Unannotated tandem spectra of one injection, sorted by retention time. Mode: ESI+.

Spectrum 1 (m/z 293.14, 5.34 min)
293.1369 100
276.1242 40
275.1289 39
248.1293 30
247.1309 25
229.1222 27
215.1072 21
205.1221 19
187.1121 29
173.0960 26
159.1169 23
145.1015 20
119.0855 21
105.0698 19

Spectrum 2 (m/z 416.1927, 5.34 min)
381.1554 100
363.1445 67
345.1334 37
335.1493 65
317.1380 60
303.1227 43
229.1225 41
189.0914 40
157.1013 41
149.0598 37
133.1014 37
119.0858 42
109.0650 52
83.0493 46

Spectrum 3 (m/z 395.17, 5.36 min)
395.1693 100
379.1840 29
379.1343 48
378.1589 29
377.1613 40
361.1656 43
361.1277 44
359.1488 43
343.1546 28
333.1353 28
331.1537 37
315.1589 40
315.1219 30
313.1422 28

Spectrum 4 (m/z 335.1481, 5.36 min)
335.1476 100
318.1714 14
318.1346 15
317.1387 23
289.1432 21
271.1326 18
257.1161 12
243.1386 14
229.1226 15
225.1286 11
189.0907 13
187.1117 13
157.1008 12
119.0855 12

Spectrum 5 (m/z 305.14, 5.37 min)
305.1370 100
288.1957 12
288.1241 14
287.1290 15
259.1337 17
245.1181 12
241.1227 13
231.1372 13
203.1066 14
171.1172 14
157.1014 13
145.1017 13
135.0805 12
93.0699 11

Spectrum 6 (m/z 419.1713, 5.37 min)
419.1696 100
401.1590 18
373.1651 11
355.1549 12
327.1588 9
189.0914 9
187.1113 9
173.0960 9
145.1013 9
125.0598 10
109.0648 12
95.0493 11
93.0702 11
81.0702 9

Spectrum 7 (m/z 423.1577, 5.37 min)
423.1589 100
407.1753 36
406.1476 20
405.1531 29
389.1619 45
361.1652 24
359.1499 25
345.1342 20
343.1542 31
325.1428 23
215.1079 21
173.0965 22
161.0967 21
159.0807 23

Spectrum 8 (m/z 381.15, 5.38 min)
381.1521 100
365.1600 45
363.1439 36
347.1487 48
345.1336 21
329.1380 25
319.1535 28
317.1380 27
303.1224 20
301.1425 37
289.1436 20
271.1326 25
243.1375 22
229.1225 21

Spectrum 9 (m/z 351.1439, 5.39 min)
351.1424 100
335.1492 30
334.1662 21
334.1334 19
333.1327 35
317.1379 23
315.1584 18
305.1378 22
289.1429 22
287.1286 23
259.1320 18
241.1225 21
203.1067 18
164.0702 18

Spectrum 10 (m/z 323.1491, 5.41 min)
323.1472 100
307.1537 18
306.1349 22
305.1381 33
287.1270 18
278.1401 17
277.1433 18
261.1481 27
259.1325 20
245.1166 21
217.1223 18
139.0755 19
123.0804 23
115.0752 19

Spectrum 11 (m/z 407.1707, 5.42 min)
407.1685 100
391.1315 13
390.1537 14
389.1607 26
373.1682 18
371.1481 16
361.1674 15
343.1540 15
325.1423 15
315.1583 15
297.1479 19
269.1157 15
227.1083 12
109.0648 13

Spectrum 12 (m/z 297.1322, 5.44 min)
297.1300 100
281.1381 58
279.1223 52
263.1273 35
261.1126 38
233.1171 61
205.1224 42
191.1068 51
187.1117 41
177.0912 36
173.0963 41
135.0805 33
119.0856 34
107.0858 37

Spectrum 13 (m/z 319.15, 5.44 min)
302.1411 74
301.1440 96
283.1321 53
273.1490 100
255.1388 79
213.1286 73
213.0915 54
199.1117 59
171.1166 75
157.1012 62
145.1013 69
143.0856 53
119.0857 59
93.0701 61

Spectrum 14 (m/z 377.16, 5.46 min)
377.1582 100
361.1643 12
360.1440 16
359.1497 21
341.1379 10
332.1526 11
331.1540 17
313.1431 17
271.1323 12
267.1402 12
253.1224 13
225.1278 10
135.0807 11
119.0857 10

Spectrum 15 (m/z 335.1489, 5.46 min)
335.1476 100
318.1727 16
318.1409 17
317.1389 32
291.1707 30
289.1434 24
271.1327 26
243.1380 20
229.1228 18
215.1067 15
187.1124 14
183.1170 15
145.1009 16
135.0804 17

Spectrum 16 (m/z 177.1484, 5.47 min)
159.0812 4
150.0912 7
149.0961 4
149.0600 3
149.0234 4
146.9615 5
135.9452 3
131.0854 6
128.9508 7
121.1009 3
119.0492 100
101.0962 24
93.0700 3
91.0543 30

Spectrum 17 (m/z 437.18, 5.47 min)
437.1814 100
421.1972 22
420.1664 26
419.1728 32
403.1819 30
403.1370 22
402.1621 19
375.1808 20
373.1667 21
357.1672 22
357.1319 19
339.1599 20
313.1432 23
83.0493 21

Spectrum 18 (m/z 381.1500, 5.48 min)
381.1523 100
365.1602 40
364.1396 21
363.1448 31
347.1493 50
345.1333 23
319.1539 27
317.1382 30
301.1428 34
271.1324 23
243.1380 23
229.1230 23
157.1014 20
89.0598 39

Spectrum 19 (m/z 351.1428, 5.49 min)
351.1425 100
335.1492 26
334.1686 19
333.1700 24
333.1327 26
317.1381 23
305.1385 25
289.1432 23
287.1277 25
243.1385 19
199.1122 18
171.1171 22
161.0965 17
157.1012 18

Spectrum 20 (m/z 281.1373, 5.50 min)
281.1367 100
264.1557 21
264.1252 22
263.1273 41
250.1073 21
235.1323 34
221.1168 21
217.1223 38
203.1071 23
175.1120 23
161.0961 25
133.1015 22
119.0856 26
107.0856 22

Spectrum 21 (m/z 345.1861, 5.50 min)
345.1893 100
327.1592 3
311.1491 2
311.1121 2
299.1637 1
281.1527 2
207.1016 2
191.0701 1
186.1183 5
185.1149 45
135.0810 1
121.1013 1
105.0700 1
95.0493 2

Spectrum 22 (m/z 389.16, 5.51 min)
389.1595 100
371.1499 17
343.1555 9
325.1439 13
309.1332 11
295.1180 10
173.0965 12
147.0803 9
145.1013 11
131.0857 9
123.0805 11
109.0648 12
107.0855 10
83.0495 9

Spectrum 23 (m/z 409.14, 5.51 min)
409.1368 100
393.1526 64
391.1804 37
375.1421 66
373.1666 33
347.1486 49
345.1689 29
345.1339 30
329.1380 50
327.1586 30
301.1429 30
285.1488 29
283.1330 31
241.1223 30

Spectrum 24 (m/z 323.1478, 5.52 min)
323.1470 100
307.1540 18
305.1382 29
287.1276 23
278.1379 17
277.1428 27
259.1318 27
245.1171 19
231.1378 21
217.1224 20
213.1275 17
145.1012 21
115.0753 37
107.0854 17

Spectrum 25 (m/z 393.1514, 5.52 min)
393.1521 100
377.1597 27
375.1407 24
359.1478 25
347.1461 16
331.1537 23
329.1388 23
313.1427 16
301.1430 15
283.1322 15
255.1393 14
241.1226 15
215.1064 14
119.0857 15

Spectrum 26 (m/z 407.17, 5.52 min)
407.1681 100
391.1797 18
391.1324 17
390.2017 17
390.1541 19
389.1570 25
373.1234 19
371.1460 15
343.1538 21
327.1580 17
325.1435 17
119.0860 16
109.0650 16
95.0492 16

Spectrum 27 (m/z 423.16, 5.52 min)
423.1592 100
407.1745 35
405.1525 24
389.1612 35
371.1496 27
361.1647 26
359.1496 23
343.1541 26
341.1384 20
325.1425 20
313.1430 19
299.1276 19
283.1310 21
255.1382 20

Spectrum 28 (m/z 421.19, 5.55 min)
421.1884 100
405.1488 26
403.1806 25
385.1661 28
359.1473 28
357.1706 21
357.1329 21
341.1761 22
297.1477 22
283.1328 20
255.1377 20
109.0649 21
95.0492 21
93.0699 20

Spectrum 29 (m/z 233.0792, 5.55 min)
233.0784 36
216.1023 5
215.0704 8
193.1312 100
187.1121 5
173.0964 6
161.0815 6
157.0858 6
151.0755 23
145.1013 4
143.0704 6
123.0804 12
115.0754 8
111.0441 8

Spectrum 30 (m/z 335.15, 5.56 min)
335.1478 100
318.1366 19
317.1387 29
299.1277 17
289.1436 20
271.1329 21
243.1379 16
229.1217 19
201.1277 13
187.1117 17
173.0966 13
171.1171 12
157.1009 14
145.1015 14

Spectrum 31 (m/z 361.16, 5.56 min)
361.1643 100
344.1527 12
343.1548 21
315.1591 15
297.1498 15
159.0806 13
157.1012 12
147.0805 11
145.1011 14
133.1013 12
107.0856 14
95.0856 11
93.0699 12
81.0701 13

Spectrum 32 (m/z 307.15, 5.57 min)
307.1529 100
290.1402 24
289.1438 31
276.1229 20
262.1454 19
261.1485 21
258.1122 22
243.1379 22
157.1013 20
148.1116 19
147.0802 19
145.1014 21
119.0854 23
105.0697 19

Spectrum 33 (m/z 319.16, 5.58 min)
302.1401 100
301.1799 52
301.1428 86
274.1463 59
273.1489 86
255.1378 65
213.1267 65
172.1339 67
171.1168 70
164.0699 65
159.1173 55
157.1011 73
119.0855 70
107.0854 52

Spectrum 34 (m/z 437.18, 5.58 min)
437.1817 100
420.1650 35
419.1668 42
403.1810 60
403.1364 30
401.1596 30
385.1638 30
373.1666 38
357.1699 31
355.1539 30
339.1596 28
313.1419 31
171.1169 29
95.0493 34

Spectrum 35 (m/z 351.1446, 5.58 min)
351.1420 100
335.1489 28
334.1683 17
333.1321 26
317.1381 19
315.1587 17
315.1221 18
305.1377 23
289.1423 22
287.1275 26
245.1172 16
243.1380 17
173.0956 17
157.1014 17

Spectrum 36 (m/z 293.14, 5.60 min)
293.1365 100
276.1244 21
275.1275 31
248.1295 21
247.1326 26
229.1218 25
215.1066 18
201.1272 23
201.0908 17
187.1118 22
173.0957 23
159.1175 22
145.1015 21
119.0856 22

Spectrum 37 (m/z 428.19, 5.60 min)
411.1645 56
393.1537 100
375.1423 57
365.1612 51
351.1443 41
347.1490 80
333.1327 61
329.1377 45
315.1225 46
301.1430 46
227.1061 39
123.0804 37
117.0545 38
109.0649 42

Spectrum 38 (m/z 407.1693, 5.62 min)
407.1681 100
391.1815 13
389.1592 28
373.1676 17
371.1479 13
345.1685 13
343.1539 19
315.1585 13
301.1430 14
255.1377 14
171.1161 13
119.0855 13
107.0855 13
93.0701 13

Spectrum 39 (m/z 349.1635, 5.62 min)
349.1650 100
332.1512 25
331.1543 44
313.1428 22
303.1585 28
285.1484 36
257.1533 22
243.1383 25
229.1218 22
215.1078 21
199.1121 20
171.1164 22
159.1173 22
157.1012 24

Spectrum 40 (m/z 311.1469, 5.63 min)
311.1459 100
295.1543 57
295.1171 42
293.1386 45
277.1436 53
277.1067 43
275.1281 38
233.1167 57
205.1219 39
187.1117 48
173.0963 41
145.1010 38
119.0856 39
107.0855 41

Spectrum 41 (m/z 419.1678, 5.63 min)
419.1698 100
402.1525 13
401.1576 15
357.1693 9
355.1551 11
309.1488 9
173.0965 9
133.1013 9
121.0649 9
119.0858 9
109.0649 9
105.0698 9
95.0489 12
83.0495 9

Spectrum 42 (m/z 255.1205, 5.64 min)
255.1203 100
239.1273 9
237.1115 8
223.0960 9
195.1012 13
193.1223 9
177.0906 9
163.0751 8
149.0961 8
135.0802 8
125.0594 8
121.1013 9
109.0649 9
107.0857 10

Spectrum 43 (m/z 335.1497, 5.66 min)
335.1472 100
318.1385 14
317.1746 15
317.1387 24
291.1708 14
289.1433 20
271.1327 20
243.1383 15
229.1215 18
215.1062 12
201.1276 12
187.1117 12
145.1012 12
135.0804 14

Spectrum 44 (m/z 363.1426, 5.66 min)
363.1419 100
347.1491 17
346.1709 12
345.1652 18
345.1369 19
327.1591 15
317.1706 12
317.1423 12
301.1424 14
299.1632 15
299.1279 16
225.1279 12
171.1166 11
157.1012 12

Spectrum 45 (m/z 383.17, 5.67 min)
383.1710 86
367.1797 63
367.1353 74
366.1575 46
349.1650 100
349.1276 71
331.1537 63
321.1697 57
321.1328 65
319.1540 60
303.1587 81
303.1218 51
285.1483 50
109.0647 46

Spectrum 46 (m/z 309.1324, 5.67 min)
309.1306 100
293.1375 24
292.1562 21
291.1223 27
263.1285 22
245.1164 23
225.0765 21
217.1242 26
211.0601 27
193.0496 45
165.0549 28
131.1066 35
119.0854 22
101.0600 27

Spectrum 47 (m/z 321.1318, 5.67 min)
321.1312 100
304.1561 15
303.1584 15
303.1217 18
285.1481 12
275.1270 15
257.1529 15
243.1380 11
229.1224 13
215.1436 11
215.1069 12
176.1068 18
173.0960 12
159.1173 11

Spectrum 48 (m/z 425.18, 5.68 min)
425.1796 100
409.1405 50
391.1814 67
391.1306 54
389.1598 39
373.1666 55
363.1407 45
345.1697 54
345.1326 41
203.1069 37
199.1442 37
157.1015 34
119.0856 42
95.0492 35

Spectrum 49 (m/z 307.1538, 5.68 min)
307.1526 100
290.1398 28
289.1430 31
276.1226 17
261.1481 26
258.1125 22
243.1384 19
243.1007 17
187.1111 18
173.0964 19
159.1168 25
145.1012 21
135.0803 18
119.0855 16

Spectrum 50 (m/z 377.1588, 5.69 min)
377.1580 100
360.1891 9
359.1491 20
343.1562 10
331.1538 13
313.1432 13
253.1229 10
225.1279 9
206.1540 16
183.1170 9
161.0955 9
157.1014 9
133.1012 9
107.0857 11

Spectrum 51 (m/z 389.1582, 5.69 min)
389.1586 100
372.1473 9
371.1484 11
349.1632 9
343.1550 10
295.1174 8
163.0755 8
157.1012 8
135.0805 8
133.1012 9
123.0806 8
109.0647 9
107.0857 9
95.0491 9

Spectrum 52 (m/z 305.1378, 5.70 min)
305.1364 100
288.1615 16
288.1253 15
287.1644 18
287.1282 20
261.1253 18
259.1323 23
227.1069 15
171.1169 19
157.1011 18
145.1013 16
138.0911 21
124.0755 16
119.0856 19

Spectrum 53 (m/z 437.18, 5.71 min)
437.1796 100
421.1877 19
420.1716 19
419.1689 19
403.1798 27
385.1649 20
375.1409 21
357.1697 18
339.1595 18
313.1435 20
253.1222 18
173.0963 18
163.0755 18
125.0598 17

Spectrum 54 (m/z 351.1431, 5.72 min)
351.1419 100
335.1487 35
334.1686 19
333.1696 22
333.1326 27
317.1381 31
315.1224 15
305.1382 18
289.1429 25
287.1281 20
245.1165 16
241.1217 16
171.1167 17
157.1012 18

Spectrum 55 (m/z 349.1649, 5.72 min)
349.1639 100
333.1339 19
332.1528 23
331.1541 35
313.1422 19
303.1577 26
285.1483 26
257.1536 19
243.1375 19
229.1214 17
225.1282 19
215.1075 18
171.1170 19
157.1017 19

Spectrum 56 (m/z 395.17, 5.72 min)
395.1677 100
379.1782 61
377.1595 48
361.1668 59
361.1264 38
343.1547 40
333.1693 36
333.1375 39
331.1539 45
315.1581 57
315.1212 32
313.1425 30
271.1327 37
229.1219 30

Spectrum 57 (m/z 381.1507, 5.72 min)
381.1519 100
365.1600 61
363.1439 39
347.1491 63
335.1483 27
329.1381 31
319.1541 43
317.1378 35
301.1428 41
299.1274 26
257.1533 26
229.1226 27
203.1067 25
109.0648 26

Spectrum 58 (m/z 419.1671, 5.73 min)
419.1684 100
403.1758 9
402.1585 9
401.1545 14
375.1790 8
373.1652 9
357.1695 10
355.1540 9
171.1168 9
161.0966 8
147.0804 8
119.0859 10
109.0649 12
95.0493 8

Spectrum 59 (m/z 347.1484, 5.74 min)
347.1480 100
330.1714 10
329.1762 11
329.1382 15
301.1431 16
283.1693 12
283.1324 14
241.1233 13
213.1280 11
171.1167 11
161.0965 10
145.1011 10
123.0807 10
121.1013 9

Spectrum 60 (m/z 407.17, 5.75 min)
407.1677 100
391.1797 10
390.1545 14
389.1577 17
373.1664 11
361.1622 10
345.1699 13
343.1543 16
327.1593 12
325.1433 12
315.1594 9
299.1632 10
255.1389 10
145.1011 10

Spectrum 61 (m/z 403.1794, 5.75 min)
403.1754 100
385.1646 11
369.1542 9
351.1456 10
157.1014 9
145.1012 9
137.0596 9
135.0809 11
119.0853 8
109.0650 11
107.0855 10
105.0699 9
95.0856 11
95.0492 9

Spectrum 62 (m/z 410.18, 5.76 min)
410.1830 60
393.1503 100
375.1847 51
375.1414 94
357.1695 50
357.1325 46
347.1490 71
333.1330 47
329.1743 45
329.1380 74
287.1280 42
269.1166 47
241.1228 42
173.0966 42

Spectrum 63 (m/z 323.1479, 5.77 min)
323.1469 100
307.1537 18
306.1720 18
306.1376 17
305.1378 31
277.1432 22
259.1323 30
231.1376 19
217.1225 19
199.1116 17
173.1326 19
159.1169 19
157.1010 17
119.0858 18

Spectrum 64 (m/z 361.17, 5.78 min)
344.1517 77
343.1544 100
321.1307 63
316.1581 50
315.1589 89
297.1476 95
241.1228 51
183.1167 53
163.0756 56
161.0965 54
157.1013 60
147.0808 56
135.0801 53
107.0857 78

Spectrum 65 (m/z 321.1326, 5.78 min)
321.1311 100
304.1562 18
303.1591 19
285.1481 13
275.1638 13
275.1273 14
257.1534 15
257.1165 14
243.1384 14
229.1230 13
215.1066 16
171.1165 14
159.1168 14
157.1009 14

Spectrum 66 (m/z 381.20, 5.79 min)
365.1594 100
364.1786 41
363.1410 49
347.1490 96
329.1379 56
319.1534 83
317.1377 64
301.1425 69
299.1269 45
271.1329 43
243.1373 43
229.1230 44
187.1116 48
157.1017 42

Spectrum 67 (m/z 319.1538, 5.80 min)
319.1542 100
302.1733 19
302.1418 18
301.1433 39
273.1487 25
255.1378 21
243.1572 19
213.1276 19
199.1129 19
185.1327 18
171.1166 22
157.1012 20
145.1012 20
119.0859 18

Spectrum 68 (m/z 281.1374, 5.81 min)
281.1364 100
265.1434 27
263.1271 40
235.1325 29
217.1229 47
203.1061 31
177.0913 26
175.1120 37
163.1120 28
161.0959 24
151.0757 26
133.1013 30
123.0805 26
119.0856 34

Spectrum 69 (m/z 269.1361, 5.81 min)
269.1356 100
251.1269 9
223.1329 6
209.1172 6
205.1226 8
195.1010 6
191.1066 10
163.1117 7
163.0754 6
149.0962 8
121.1012 6
119.0852 7
107.0856 8
95.0858 7

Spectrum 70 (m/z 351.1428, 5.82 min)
337.1649 98
337.1266 47
336.1499 49
335.1487 57
319.1535 100
317.1381 58
291.1583 61
289.1431 67
273.1489 57
229.1227 58
215.1068 46
187.1124 46
163.1330 50
145.1011 45

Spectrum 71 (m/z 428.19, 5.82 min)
411.1662 45
393.1518 100
375.1815 43
375.1406 73
365.1617 67
347.1481 88
333.1318 51
315.1223 42
301.1426 42
287.1273 52
147.0807 46
121.0648 42
109.0648 42
97.0649 43

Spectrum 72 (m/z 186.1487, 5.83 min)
186.1489 100
154.1227 34
138.0995 14
137.0961 98
136.1122 10
134.0964 16
119.0855 55
110.1045 9
109.1012 84
96.0889 7
95.0855 79
93.0700 25
91.0543 25
81.0701 8

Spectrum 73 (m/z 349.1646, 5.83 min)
349.1637 100
332.1524 21
331.1543 42
331.1166 20
313.1428 19
303.1587 23
285.1483 29
257.1541 24
243.1372 23
229.1218 19
215.1075 18
211.1127 17
157.1008 17
145.1011 18

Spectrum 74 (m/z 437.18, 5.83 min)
437.1780 100
421.1483 17
419.1665 19
403.1790 32
385.1669 19
375.1838 18
357.1694 20
355.1531 15
339.1610 18
313.1433 15
297.1482 15
119.0854 21
109.0650 17
107.0856 17

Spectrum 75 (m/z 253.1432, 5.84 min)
253.1419 100
235.1326 57
217.1217 21
207.1384 27
193.1218 28
193.0857 19
189.1275 23
175.1121 24
161.0959 19
151.0756 22
147.1171 21
147.0802 19
133.1013 24
123.0804 22

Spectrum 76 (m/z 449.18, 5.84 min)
449.1774 100
447.3461 24
432.1703 14
431.1687 20
415.1757 18
387.1836 22
241.1212 14
119.0857 18
109.0648 16
107.0856 16
95.0855 15
93.0699 14
89.0598 20
87.0442 15

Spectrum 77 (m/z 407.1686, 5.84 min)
407.1682 100
391.1796 14
390.1526 10
389.1586 18
373.1647 17
371.1479 15
345.1699 16
343.1541 19
327.1584 12
325.1421 11
299.1638 11
297.1473 10
283.1320 12
241.1233 11

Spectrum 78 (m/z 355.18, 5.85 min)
355.1757 89
339.1432 75
321.1701 60
321.1326 100
293.1376 71
275.1278 55
273.1476 50
233.1174 51
231.1378 49
215.1062 52
161.0963 52
121.1011 48
109.0646 45
107.0858 49

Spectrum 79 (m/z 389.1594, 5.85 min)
389.1578 100
371.1870 9
371.1457 11
343.1543 8
297.1482 7
203.1066 7
173.0960 9
161.0963 11
123.0806 10
121.0647 10
119.0857 8
109.0649 7
95.0492 9
79.0544 9

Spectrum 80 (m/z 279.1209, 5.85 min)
279.1209 100
261.1482 30
261.1126 25
219.1370 20
219.1011 20
215.1065 21
191.1057 20
176.1065 22
173.0956 22
159.1171 19
145.1010 20
133.1013 20
109.0648 20
107.0856 21

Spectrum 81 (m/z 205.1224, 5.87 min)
205.1224 100
188.1073 3
187.1118 12
187.0756 5
174.0913 4
163.1115 5
159.1171 8
159.0802 5
147.0809 3
145.1011 7
145.0646 4
131.0857 4
119.0854 3
105.0699 3

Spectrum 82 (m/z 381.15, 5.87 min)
381.1517 100
365.1596 63
363.1399 33
347.1488 62
345.1696 30
329.1376 37
319.1537 46
317.1377 34
301.1427 47
273.1476 26
257.1531 26
243.1378 29
215.1072 29
171.1169 27

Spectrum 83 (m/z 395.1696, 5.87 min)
395.1682 100
379.1797 48
379.1310 30
377.1592 38
361.1654 61
361.1274 35
359.1497 27
343.1537 32
333.1694 30
333.1318 27
331.1537 31
317.1382 24
315.1583 34
271.1326 27

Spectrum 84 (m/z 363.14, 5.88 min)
363.1412 100
347.1487 12
346.1677 14
345.1692 20
345.1323 18
327.1591 12
317.1382 13
301.1429 11
299.1629 13
299.1269 11
271.1318 12
211.1124 10
199.1120 12
171.1168 11

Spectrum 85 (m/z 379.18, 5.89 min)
363.1823 47
363.1417 68
362.1623 60
361.1653 100
345.1713 50
345.1335 47
343.1547 55
333.1694 51
317.1384 56
315.1584 76
299.1631 50
255.1378 50
229.1218 50
107.0854 45

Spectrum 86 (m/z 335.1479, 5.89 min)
335.1476 100
319.1532 14
318.1720 16
317.1751 15
317.1388 24
289.1432 21
271.1331 20
243.1381 16
229.1221 19
173.0959 13
171.1169 15
159.1168 14
157.1019 14
145.1008 14

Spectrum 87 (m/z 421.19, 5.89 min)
421.1907 100
405.1484 23
403.1757 18
387.1800 16
387.1378 22
357.1710 18
339.1595 16
299.1281 15
297.1471 16
269.1531 16
255.1383 15
241.1223 16
119.0856 18
89.0598 16

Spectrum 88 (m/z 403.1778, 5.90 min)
403.1744 100
386.1602 9
385.1653 15
363.1418 9
357.1712 9
339.1588 9
231.1018 9
187.1122 9
173.0961 9
145.1014 10
119.0855 12
109.0648 10
107.0857 10
93.0700 11

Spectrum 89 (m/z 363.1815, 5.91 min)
363.1800 100
347.1497 25
346.1690 24
345.1693 31
345.1338 28
329.1384 17
327.1592 20
301.1424 20
299.1639 26
271.1331 19
257.1543 18
257.1159 20
229.1223 18
171.1170 18

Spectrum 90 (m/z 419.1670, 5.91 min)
419.1687 100
403.1791 9
402.1584 9
401.1973 10
401.1527 11
355.1544 11
313.1437 8
267.1375 9
157.1016 8
121.0648 8
119.0857 10
109.0647 9
107.0856 10
93.0700 8

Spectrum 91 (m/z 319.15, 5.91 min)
319.1535 100
302.1764 17
302.1412 21
301.1430 30
273.1485 25
255.1385 17
213.1270 18
173.0963 14
171.1163 16
164.0701 17
161.0964 13
157.1012 14
145.1012 15
131.0857 14

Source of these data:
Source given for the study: environmental samples
Instrument: Q Exactive
Preparation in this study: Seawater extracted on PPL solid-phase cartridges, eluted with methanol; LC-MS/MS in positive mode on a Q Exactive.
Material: seawater dissolved organic matter
Extract: PPL solid-phase extraction
Method: positive mode
Title: Marine DOM Hawaii K-Bay Survey
